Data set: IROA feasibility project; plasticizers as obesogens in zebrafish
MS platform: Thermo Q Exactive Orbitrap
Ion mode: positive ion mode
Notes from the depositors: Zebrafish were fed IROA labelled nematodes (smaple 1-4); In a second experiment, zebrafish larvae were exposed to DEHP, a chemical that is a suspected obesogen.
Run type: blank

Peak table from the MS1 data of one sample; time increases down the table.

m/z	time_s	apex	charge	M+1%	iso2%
181.987	35	3.5e4	-	-	-
171.959	35	2.9e4	-	-	-
130.492	35	2.7e4	-	-	-
140.030	35	2.7e4	-	-	-
182.902	35	2.6e4	-	-	-
98.471	35	2.5e4	-	-	-
164.029	35	2.2e4	-	-	-
126.490	35	2.0e4	-	-	-
91.528	35	1.8e4	-	-	-
79.516	35	1.8e4	-	-	-
116.481	35	1.8e4	-	-	-
104.030	35	1.8e4	-	-	-
83.517	35	1.7e4	-	-	-
228.913	35	1.7e4	-	-	-
93.024	36	1.6e4	-	-	-
139.497	36	5.1e4	-	-	-
127.489	36	3.3e4	-	-	-
142.989	36	2.6e4	-	-	-
118.484	36	1.8e4	-	-	-
70.514	36	2.7e4	-	-	-
157.993	37	2.2e4	-	-	-
136.994	37	2.3e4	-	-	-
133.097	38	3.5e4	-	-	-
147.030	38	2.1e4	-	-	-
80.948	38	4.0e4	-	-	-
124.015	38	3.2e4	-	-	-
288.921	39	8.5e4	-	-	-
170.957	39	8.2e4	-	-	-
142.948	39	6.4e4	-	-	-
124.037	39	5.2e4	-	-	-
216.922	39	3.3e4	-	-	-
134.966	39	3.2e4	-	-	-
294.939	39	3.2e4	-	-	-
362.925	39	3.1e4	-	-	-
193.131	39	3.0e4	-	-	-
356.908	39	2.6e4	-	-	-
236.907	39	2.5e4	-	-	-
121.037	39	2.5e4	-	-	-
193.974	39	1.8e4	-	-	-
120.966	39	6.7e4	-	-	-
242.925	39	4.4e4	-	-	-
106.950	39	3.4e4	-	-	-
96.042	39	3.4e4	-	-	-
156.948	39	2.7e4	-	-	-
164.929	39	2.6e4	-	-	-
304.893	39	2.2e4	-	-	-
174.938	39	1.8e4	-	-	-
106.050	41	6.3e4	-	-	-
125.965	41	1.6e4	-	-	-
217.959	41	8.4e4	-	-	-
103.061	41	2.4e4	-	-	-
174.972	42	9.9e4	-	-	-
197.988	42	5.5e4	-	-	-
176.980	42	4.3e4	-	-	-
236.938	42	4.3e4	-	-	-
199.997	42	4.1e4	-	-	-
198.001	42	3.7e4	-	-	-
208.943	42	2.4e4	-	-	-
184.969	42	2.0e4	-	-	-
175.119	42	1.7e4	-	-	-
277.926	42	1.6e4	-	-	-
134.045	42	9.7e4	-	-	-
194.943	42	4.0e4	-	-	-
112.039	42	1.7e4	-	-	-
254.949	42	3.4e4	-	-	-
174.984	42	2.5e4	-	-	-
142.959	42	2.3e4	-	-	-
120.065	43	2.2e4	-	-	-
80.016	43	1.7e4	-	-	-
103.061	43	2.1e4	-	-	-
203.034	44	1.7e4	-	-	-
88.076	44	1.3e5	-	-	-
104.523	44	2.0e4	-	-	-
151.983	45	1.6e4	-	-	-
148.061	45	1.6e4	-	-	-
120.077	45	7.7e4	-	-	-
158.972	45	1.8e4	-	-	-
115.036	46	7.5e4	-	-	-
104.528	46	6.0e4	-	-	-
177.007	46	4.5e4	-	-	-
192.979	46	1.7e4	-	-	-
95.523	47	3.2e4	-	-	-
93.055	47	1.9e4	-	-	-
164.128	47	2.6e4	-	-	-
90.504	47	3.4e4	-	-	-
113.032	48	3.9e4	-	-	-
158.972	51	1.6e4	-	-	-
99.526	51	2.9e4	-	-	-
115.039	52	1.8e4	-	-	-
74.060	52	9.5e4	-	-	-
100.529	52	4.2e4	-	-	-
125.965	54	1.8e4	-	-	-
88.076	55	1.2e5	-	-	-
82.022	55	2.4e4	-	-	-
155.054	56	3.8e4	-	-	-
127.072	56	3.6e4	-	-	-
158.972	58	1.9e4	-	-	-
140.043	58	2.1e4	-	-	-
104.523	59	2.3e4	-	-	-
93.016	59	1.9e4	-	-	-
